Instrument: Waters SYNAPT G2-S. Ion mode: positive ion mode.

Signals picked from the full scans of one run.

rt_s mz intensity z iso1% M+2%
512 144.066 2.0e3 - - -
512 313.139 1.8e3 1 25 -
512 686.200 1.6e3 - - -
512 330.119 1.6e3 - - -
512 137.060 1.4e3 - - -
512 162.076 1.3e3 - - -
512 330.081 9.9e2 - - -
512 835.237 8.4e2 - - -
512 813.373 7.3e2 - - -
512 421.143 7.2e2 - - -
512 299.107 7.1e2 - - -
512 227.104 6.6e2 - - -
512 313.115 5.6e2 - - -
512 293.150 5.5e2 - - -
512 299.056 5.1e2 - - -
513 655.276 1.9e3 1 50 -
513 397.053 1.7e3 - - -
513 154.050 6.1e2 - - -
514 685.202 2.0e3 - - -
514 473.177 1.8e3 - - -
514 623.123 8.8e2 - - -
514 370.135 7.2e2 - - -
514 205.053 7.1e2 - - -
514 222.079 6.0e2 - - -
514 246.099 5.0e2 - - -
515 329.047 2.5e3 - - -
515 232.118 1.7e3 - - -
515 136.062 1.5e3 - - -
515 457.111 8.3e2 - - -
515 263.160 7.6e2 - - -
515 112.076 7.3e2 - - -
515 483.244 5.6e2 - - -
516 245.150 1.0e3 - - -
516 187.145 8.1e2 - - -
516 749.279 7.9e2 - - -
518 453.234 2.2e3 1 12 -
518 305.303 2.1e3 1 13 -
518 141.019 2.0e3 - - -
518 315.130 1.6e3 - - -
518 329.146 1.5e3 - - -
518 226.156 1.2e3 - - -
518 353.072 1.1e3 - - -
518 199.021 8.5e2 - - -
518 184.109 7.6e2 - - -
518 494.149 7.1e2 - - -
518 296.163 7.1e2 - - -
518 129.019 7.1e2 - - -
518 219.098 5.3e2 - - -
518 413.009 5.2e2 - - -
518 310.111 5.2e2 - - -
518 113.024 5.1e2 - - -
519 159.077 2.7e3 - - -
519 546.214 9.5e2 - - -
519 243.098 8.7e2 - - -
519 227.065 8.5e2 - - -
519 302.135 5.3e2 - - -
519 443.130 4.8e2 - - -
520 279.135 1.2e3 - - -
520 625.294 6.7e2 - - -
520 291.130 6.1e2 - - -
521 212.056 2.1e3 - - -
521 279.156 1.9e3 1 21 -
521 268.137 1.4e3 - - -
521 356.134 1.0e3 - - -
521 130.050 9.5e2 - - -
521 138.055 9.1e2 - - -
521 244.098 6.0e2 - - -
521 288.167 5.7e2 - - -
521 320.034 5.4e2 - - -
521 407.228 5.3e2 - - -
521 236.149 4.8e2 - - -
522 226.072 1.9e3 - - -
522 204.087 1.1e3 - - -
522 837.910 5.8e2 - - -
523 342.119 1.9e3 - - -
523 215.140 1.3e3 - - -
523 292.103 1.1e3 1 21 -
523 835.245 8.0e2 - - -
523 243.135 7.2e2 - - -
523 242.102 6.8e2 - - -
523 128.071 6.6e2 - - -
523 344.147 5.4e2 - - -
523 182.093 5.4e2 - - -
523 522.198 4.8e2 - - -
524 280.100 1.4e3 - - -
524 284.161 5.0e2 - - -
524 431.167 4.9e2 - - -
525 338.145 1.6e3 1 27 -
525 368.183 1.1e3 - - -
525 280.103 1.0e3 - - -
525 237.160 1.0e3 - - -
525 396.214 7.0e2 - - -
525 527.196 5.7e2 1 49 -
525 545.131 5.5e2 - - -
525 342.168 5.3e2 - - -
526 299.150 1.9e3 - - -
526 228.098 1.3e3 - - -
526 156.066 9.9e2 - - -
526 255.104 9.5e2 - - -
526 298.103 9.3e2 - - -
